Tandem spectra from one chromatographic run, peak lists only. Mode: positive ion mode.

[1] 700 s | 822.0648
115.075; 408
117.090; 449
161.116; 321
175.133; 310
233.175; 451
433.277; 495
447.297; 275
549.358; 351
563.377; 452
593.389; 307
607.400; 529
621.422; 385
665.439; 403
666.444; 307
709.474; 275
737.502; 282
738.507; 292
781.530; 266
782.533; 280
801.294; 363
801.543; 344
822.066; 1000

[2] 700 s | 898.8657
173.117; 515
219.157; 373
433.275; 442
482.314; 341
563.368; 394
607.402; 387
665.437; 371
695.452; 409
709.470; 414
767.520; 391
825.555; 364
883.592; 378
885.612; 362
885.847; 355
894.858; 357
895.862; 392
896.111; 368
896.351; 657
896.606; 794
896.851; 671
897.113; 689
898.871; 1000

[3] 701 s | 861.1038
115.075; 805
117.092; 560
186.124; 548
233.175; 514
371.237; 568
504.323; 688
549.363; 752
562.372; 582
607.402; 952
651.432; 735
663.426; 671
665.444; 928
666.446; 670
709.474; 786
723.486; 651
781.535; 705
858.358; 622
858.589; 761
858.837; 822
859.345; 772
859.577; 1000
861.101; 944

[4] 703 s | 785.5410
173.117; 208
175.134; 283
233.174; 296
389.253; 194
424.269; 205
453.293; 227
482.310; 200
504.830; 288
505.335; 212
511.331; 207
549.361; 258
563.377; 263
607.402; 532
621.415; 257
665.442; 324
679.460; 392
723.483; 344
737.491; 216
781.530; 424
782.930; 199
783.303; 318
785.541; 1000

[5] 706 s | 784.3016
115.075; 536
117.091; 676
161.115; 668
175.132; 1000
179.116; 635
433.277; 658
447.293; 808
489.329; 635
491.319; 471
505.329; 767
549.356; 518
563.375; 746
651.431; 655
665.446; 795
679.463; 692
709.468; 901
723.490; 751
737.509; 518
781.530; 821
781.933; 505
782.537; 800
782.724; 521

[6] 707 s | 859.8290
115.074; 771
117.090; 543
147.099; 480
161.118; 498
175.132; 542
179.117; 374
447.294; 388
504.325; 369
549.358; 574
563.376; 449
593.394; 382
607.404; 582
651.427; 377
665.442; 676
709.470; 461
767.513; 479
781.531; 413
782.534; 380
823.564; 400
839.571; 465
857.846; 385
859.838; 1000

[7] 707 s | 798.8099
117.091; 644
175.133; 689
233.176; 461
389.248; 932
447.296; 508
505.331; 465
540.359; 499
549.363; 530
563.373; 582
564.380; 526
607.401; 575
621.420; 821
622.432; 483
665.446; 529
679.456; 686
723.483; 1000
781.530; 644
782.525; 464
795.544; 719
795.804; 526
796.547; 634
798.809; 486

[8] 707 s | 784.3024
117.091; 797
161.118; 353
233.174; 370
389.248; 375
433.272; 388
438.286; 430
439.292; 396
447.292; 415
505.338; 386
511.840; 432
549.361; 728
607.402; 570
608.410; 354
621.415; 529
665.445; 1000
677.446; 447
679.458; 636
709.469; 422
780.038; 407
781.532; 475
781.923; 396
782.329; 375

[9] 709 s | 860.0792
117.092; 486
173.114; 386
175.134; 357
186.126; 308
446.284; 293
447.295; 325
505.334; 418
549.364; 401
563.372; 347
607.402; 507
620.408; 296
621.419; 414
651.429; 411
665.444; 700
679.460; 348
709.469; 570
723.488; 587
767.512; 556
781.531; 527
782.525; 294
858.335; 391
860.078; 1000

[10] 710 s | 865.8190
115.075; 195
143.107; 175
161.117; 170
482.314; 183
549.356; 165
593.386; 199
607.400; 188
621.422; 194
665.441; 162
709.472; 166
723.487; 200
848.837; 171
849.075; 190
849.346; 177
862.100; 255
862.344; 273
862.596; 161
863.086; 451
863.333; 774
863.584; 1000
863.835; 519
864.085; 344

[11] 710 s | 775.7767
115.077; 74
117.090; 88
175.134; 81
233.175; 74
402.259; 85
433.278; 77
447.294; 70
489.324; 81
504.334; 78
505.335; 175
563.379; 162
607.406; 103
621.421; 113
622.426; 83
665.450; 142
679.465; 91
707.477; 69
723.488; 97
737.501; 98
770.529; 76
773.301; 74
775.777; 1000

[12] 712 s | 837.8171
447.292; 81
505.336; 111
549.362; 78
593.388; 97
607.405; 94
621.418; 126
651.430; 94
665.444; 125
666.450; 78
679.457; 102
723.487; 102
737.500; 83
767.515; 94
781.530; 111
825.554; 132
834.311; 86
835.082; 91
835.337; 169
835.589; 141
835.838; 99
836.085; 86
837.820; 1000

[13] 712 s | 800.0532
115.075; 378
175.134; 424
233.176; 386
389.249; 485
447.295; 439
505.336; 548
549.365; 411
563.379; 597
607.405; 527
665.449; 525
679.456; 531
723.488; 597
737.496; 393
781.529; 384
782.532; 416
797.053; 382
797.540; 457
797.794; 866
798.045; 903
798.287; 1000
798.548; 475
800.049; 784

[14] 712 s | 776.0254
175.135; 151
389.254; 189
447.293; 116
491.316; 121
505.334; 179
518.344; 92
547.361; 108
549.359; 146
563.375; 178
575.373; 88
607.401; 140
621.418; 153
665.446; 145
679.461; 147
723.487; 194
738.507; 99
761.509; 98
769.291; 140
773.035; 93
773.305; 83
774.291; 179
776.028; 1000

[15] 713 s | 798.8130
108.087; 461
117.091; 444
175.133; 434
389.250; 379
447.296; 724
505.335; 610
518.341; 502
549.360; 479
563.377; 891
607.399; 835
633.428; 356
651.433; 591
665.445; 1000
679.461; 678
723.487; 783
737.504; 655
781.528; 857
795.543; 762
795.797; 386
796.312; 428
796.545; 390
798.811; 620

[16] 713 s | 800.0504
117.091; 230
175.133; 214
431.279; 234
433.276; 214
505.332; 282
549.364; 326
563.376; 285
607.401; 282
621.420; 245
665.444; 389
679.457; 245
709.464; 249
723.485; 284
724.489; 224
781.528; 312
796.548; 215
797.532; 475
797.790; 373
798.033; 436
798.292; 332
798.547; 335
800.049; 1000

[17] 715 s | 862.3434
117.092; 297
161.117; 333
175.134; 281
549.361; 370
607.405; 343
665.444; 357
723.484; 326
724.488; 337
737.501; 285
767.513; 335
781.528; 350
825.553; 388
848.831; 358
849.071; 342
858.587; 352
859.333; 300
859.584; 940
859.836; 1000
860.088; 887
860.329; 456
860.590; 398
862.345; 880

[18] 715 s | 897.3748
115.077; 490
117.090; 463
172.109; 503
173.116; 481
175.133; 628
549.362; 459
577.375; 479
593.390; 559
607.405; 797
642.432; 505
651.429; 675
665.444; 771
709.472; 1000
753.497; 461
767.508; 904
768.525; 515
781.530; 497
894.381; 472
895.113; 652
895.607; 588
895.634; 528
897.376; 682

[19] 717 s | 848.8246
113.060; 95
115.076; 117
117.092; 130
161.119; 96
175.135; 118
179.114; 109
447.293; 107
505.335; 142
549.360; 112
563.377; 100
607.405; 137
621.420; 117
651.431; 102
665.447; 142
679.461; 135
723.488; 146
767.515; 108
825.553; 107
846.353; 192
846.589; 96
846.840; 135
848.829; 1000

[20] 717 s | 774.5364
175.132; 298
233.175; 339
389.252; 380
447.294; 323
489.327; 366
505.335; 329
549.370; 332
563.382; 613
598.911; 281
604.411; 275
607.406; 278
621.419; 570
665.445; 469
679.462; 699
723.493; 305
737.503; 546
769.304; 287
770.284; 396
770.543; 274
771.026; 301
772.520; 295
774.537; 1000

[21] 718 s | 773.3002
175.133; 603
179.114; 409
208.132; 348
389.250; 412
447.298; 522
482.311; 350
491.314; 414
505.336; 588
546.364; 380
549.361; 388
563.374; 752
607.404; 592
621.419; 1000
665.445; 574
679.459; 745
709.475; 347
723.487; 739
724.487; 379
737.502; 470
770.525; 389
771.535; 421
773.299; 479

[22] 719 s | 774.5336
117.090; 455
175.134; 243
219.160; 220
233.175; 346
389.250; 298
447.293; 233
491.315; 284
505.334; 320
549.365; 308
563.375; 475
607.399; 496
621.421; 502
665.446; 356
679.460; 392
709.476; 257
723.487; 389
737.499; 415
771.513; 223
772.019; 271
772.763; 240
773.032; 322
774.532; 1000

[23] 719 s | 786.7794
115.076; 158
117.092; 136
175.133; 149
219.157; 139
233.174; 147
447.295; 265
482.315; 134
505.333; 260
518.342; 146
549.362; 283
621.420; 197
634.419; 168
665.442; 178
679.454; 217
723.485; 152
724.494; 164
737.507; 158
781.534; 213
783.322; 156
783.531; 192
784.564; 158
786.783; 1000

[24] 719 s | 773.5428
117.092; 654
161.116; 464
175.133; 488
233.175; 558
389.246; 453
447.292; 480
489.317; 436
491.316; 588
505.337; 569
563.381; 596
607.398; 548
621.414; 1000
665.438; 425
679.464; 664
709.470; 380
723.487; 854
737.497; 455
770.278; 479
770.790; 653
771.303; 474
771.514; 384
773.546; 444

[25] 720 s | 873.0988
117.091; 230
157.122; 187
161.114; 255
179.115; 286
233.178; 205
511.333; 204
518.339; 186
549.362; 283
593.274; 256
607.395; 194
621.420; 202
665.443; 273
709.473; 336
723.485; 238
812.539; 183
825.547; 186
839.571; 242
869.350; 190
869.590; 398
870.577; 241
871.577; 472
873.102; 1000

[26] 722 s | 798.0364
117.092; 702
175.133; 688
389.251; 563
402.255; 542
433.278; 602
447.291; 691
505.334; 718
563.377; 997
607.401; 842
621.418; 1000
665.440; 895
679.456; 903
709.465; 672
723.485; 654
724.486; 620
737.500; 618
781.528; 819
795.543; 938
795.791; 550
796.051; 995
796.300; 528
798.041; 684

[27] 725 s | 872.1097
117.092; 672
157.101; 422
173.115; 616
219.160; 427
533.336; 421
548.349; 451
549.358; 580
591.390; 434
593.273; 472
607.404; 987
651.424; 713
665.442; 492
679.457; 476
709.472; 605
723.485; 744
767.510; 629
781.530; 448
811.532; 471
868.615; 460
869.594; 537
870.589; 495
872.109; 1000

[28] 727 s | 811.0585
115.075; 281
117.092; 306
175.131; 186
233.173; 157
389.251; 173
433.279; 173
505.334; 302
547.364; 243
549.359; 293
563.376; 340
605.400; 229
607.402; 229
608.407; 234
621.416; 288
622.419; 232
651.423; 158
665.442; 401
679.460; 319
723.482; 268
737.503; 232
781.531; 252
811.061; 1000

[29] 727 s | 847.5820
117.092; 296
219.161; 273
233.178; 310
389.253; 348
446.279; 292
447.295; 335
460.303; 270
563.376; 270
593.381; 322
607.402; 394
621.415; 273
666.446; 307
679.460; 311
709.473; 321
723.488; 270
812.555; 318
825.549; 266
826.817; 357
827.554; 274
839.570; 289
845.091; 306
847.584; 1000

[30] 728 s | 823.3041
117.091; 304
175.134; 169
179.115; 167
186.122; 170
233.175; 220
389.250; 189
431.279; 171
433.272; 166
505.338; 206
549.361; 184
563.376; 291
569.381; 160
607.399; 321
621.413; 228
665.447; 342
679.459; 243
723.484; 208
737.498; 266
767.514; 223
781.531; 371
821.154; 219
823.306; 1000

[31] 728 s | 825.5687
117.091; 196
175.134; 235
505.334; 205
549.356; 276
607.404; 186
621.417; 279
665.447; 241
666.442; 174
723.484; 225
781.526; 176
812.300; 197
812.550; 243
822.058; 589
822.314; 275
822.578; 228
822.807; 175
823.053; 552
823.306; 861
823.560; 1000
823.803; 545
824.061; 499
825.569; 326

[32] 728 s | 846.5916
115.076; 782
117.092; 562
173.118; 779
175.134; 995
186.122; 638
208.136; 619
389.254; 600
447.285; 711
549.362; 597
563.371; 719
591.392; 581
593.383; 619
607.401; 894
620.409; 602
651.436; 782
665.441; 769
709.471; 605
767.515; 1000
826.560; 883
839.572; 899
844.327; 556
846.586; 921

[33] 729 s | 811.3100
117.090; 331
175.133; 476
375.234; 295
389.248; 353
433.277; 359
447.293; 612
491.322; 606
505.334; 456
549.363; 457
563.377; 345
607.404; 449
621.419; 388
656.429; 296
665.444; 564
679.456; 548
723.484; 426
737.501; 328
781.530; 364
807.552; 386
808.540; 331
809.572; 355
811.314; 1000

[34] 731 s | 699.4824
175.132; 42
207.136; 36
234.143; 53
279.184; 39
402.264; 39
433.280; 55
447.298; 46
477.292; 61
489.312; 39
510.324; 37
511.345; 51
528.398; 45
549.361; 39
571.398; 43
576.387; 37
613.447; 160
614.452; 105
615.451; 50
621.407; 44
665.436; 42
697.504; 52
699.480; 1000

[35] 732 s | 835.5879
173.118; 505
175.132; 478
447.295; 415
460.302; 625
504.830; 387
505.336; 685
549.364; 605
563.374; 380
569.377; 383
593.387; 547
608.407; 457
621.421; 403
665.447; 559
679.457; 787
709.474; 642
723.487; 1000
767.515; 494
781.526; 607
801.796; 550
825.567; 533
826.557; 477
835.591; 752

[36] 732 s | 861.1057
161.117; 782
175.134; 569
179.116; 456
233.174; 579
395.754; 575
491.318; 620
504.322; 540
505.330; 741
549.357; 479
607.401; 630
642.424; 499
665.448; 712
709.470; 649
723.486; 860
767.517; 840
781.531; 493
825.555; 528
858.354; 913
858.589; 967
858.846; 805
859.102; 1000
859.584; 805

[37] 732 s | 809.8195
117.094; 457
161.118; 487
175.133; 615
186.123; 526
389.251; 441
395.253; 466
431.276; 461
433.276; 432
453.796; 457
491.322; 441
505.333; 782
549.364; 645
563.380; 534
591.383; 466
607.398; 699
621.423; 1000
665.445; 503
679.457; 489
723.490; 489
724.493; 455
767.510; 503
809.810; 559

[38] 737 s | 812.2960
117.090; 171
157.121; 84
175.133; 93
233.174; 78
389.249; 108
433.274; 78
447.291; 77
460.300; 81
505.332; 122
549.363; 112
563.377; 146
569.376; 77
607.403; 103
621.420; 93
665.443; 141
678.456; 78
679.455; 145
723.482; 126
781.522; 86
809.566; 92
809.818; 80
812.295; 1000

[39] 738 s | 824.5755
117.090; 790
161.116; 410
175.131; 449
233.174; 516
505.331; 671
607.402; 916
621.417; 461
651.426; 465
665.444; 841
679.458; 551
709.471; 410
723.486; 471
737.508; 440
767.508; 536
812.551; 423
821.326; 416
822.058; 786
822.313; 524
822.572; 440
822.805; 458
823.052; 1000
824.581; 792

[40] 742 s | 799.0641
175.134; 772
186.122; 644
375.237; 663
447.293; 714
491.320; 728
505.329; 857
549.362; 714
563.375; 843
607.403; 807
621.414; 986
665.448; 977
679.461; 1000
723.489; 890
724.485; 822
737.501; 663
767.509; 673
781.527; 720
795.546; 808
795.808; 640
796.545; 826
797.552; 944
799.071; 838

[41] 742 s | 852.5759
161.116; 241
491.319; 140
511.331; 141
607.410; 139
781.525; 164
812.547; 146
837.564; 463
837.822; 306
838.074; 642
838.317; 445
838.571; 169
838.819; 148
839.573; 131
848.345; 139
848.579; 339
848.825; 1000
849.076; 549
849.323; 809
849.577; 497
849.823; 204
850.084; 189
852.582; 276

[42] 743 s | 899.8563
175.132; 134
491.316; 151
520.248; 219
548.282; 112
563.376; 151
593.276; 288
593.390; 134
607.412; 129
651.425; 99
723.485; 129
767.513; 95
781.529; 107
811.543; 96
814.502; 95
863.334; 109
863.832; 107
896.107; 122
896.355; 99
896.610; 221
897.642; 211
898.127; 127
899.860; 1000

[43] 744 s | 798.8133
175.133; 465
219.161; 369
233.173; 401
389.250; 396
447.291; 569
482.316; 545
491.320; 386
505.333; 835
549.361; 533
563.376; 694
607.401; 475
621.419; 1000
651.426; 620
665.445; 589
679.460; 496
709.478; 469
723.486; 981
737.504; 598
781.528; 651
782.534; 438
796.544; 520
798.810; 554

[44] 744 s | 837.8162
117.092; 91
447.292; 53
505.333; 77
533.346; 68
540.356; 63
549.360; 78
563.374; 63
607.403; 88
621.420; 74
651.426; 67
665.443; 99
709.470; 71
723.490; 89
737.499; 77
738.505; 56
767.513; 68
781.531; 62
823.553; 68
835.082; 86
835.590; 94
835.836; 81
837.819; 1000

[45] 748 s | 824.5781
115.074; 441
117.092; 497
447.291; 388
475.302; 319
491.321; 322
549.358; 422
563.373; 381
598.896; 356
607.403; 499
608.409; 298
621.418; 313
665.442; 570
723.489; 630
737.503; 309
767.511; 335
781.522; 461
795.540; 322
821.816; 425
822.066; 573
822.313; 432
822.565; 469
823.053; 1000

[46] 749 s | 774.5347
117.090; 415
175.135; 332
233.176; 271
389.253; 240
447.291; 290
489.316; 268
491.319; 329
505.335; 492
518.342; 361
535.346; 238
563.381; 321
607.398; 411
621.417; 536
665.446; 407
679.463; 308
723.492; 354
737.505; 281
770.788; 228
772.271; 277
772.524; 308
773.032; 347
774.532; 1000

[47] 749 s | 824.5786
115.074; 339
117.092; 247
389.250; 271
431.277; 235
505.333; 247
549.364; 356
563.377; 256
598.389; 258
607.407; 261
621.420; 256
665.445; 331
679.461; 328
709.469; 230
723.488; 430
737.495; 257
812.047; 239
812.304; 232
822.062; 561
822.318; 360
822.568; 260
823.059; 1000
824.576; 380

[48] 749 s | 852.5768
173.118; 208
491.311; 156
607.404; 159
767.521; 171
781.526; 155
812.533; 154
837.570; 461
837.817; 616
838.074; 388
838.322; 304
838.565; 252
838.806; 159
848.333; 155
848.576; 465
848.824; 1000
849.074; 929
849.324; 537
849.579; 531
849.835; 414
850.086; 159
850.329; 235
852.585; 274

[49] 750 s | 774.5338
115.076; 379
175.134; 237
186.122; 257
233.176; 270
313.196; 267
389.250; 288
505.338; 439
506.340; 235
549.359; 389
563.377; 337
564.386; 247
607.404; 420
621.416; 294
665.452; 460
679.462; 595
680.458; 302
723.488; 556
771.122; 246
771.303; 319
772.301; 255
772.525; 306
774.534; 1000

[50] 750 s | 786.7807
175.135; 168
208.137; 141
233.176; 169
389.255; 147
460.296; 196
491.313; 153
505.335; 216
549.360; 139
563.383; 176
621.415; 232
665.457; 215
679.458; 142
723.483; 262
767.516; 130
781.280; 163
781.523; 152
782.905; 193
783.127; 189
783.518; 147
784.301; 266
784.549; 159
786.782; 1000

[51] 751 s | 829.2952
117.090; 155
433.279; 134
491.315; 168
563.381; 143
607.397; 193
621.419; 148
665.448; 178
723.486; 161
724.479; 142
767.512; 147
812.044; 170
812.297; 260
812.548; 449
812.797; 227
825.568; 301
825.816; 243
826.076; 162
826.559; 677
826.815; 982
827.063; 1000
827.312; 758
827.565; 456

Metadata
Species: Cyanobacteria
Instrument: maXis
Study: Cyanobacteria Plate 32 33 34
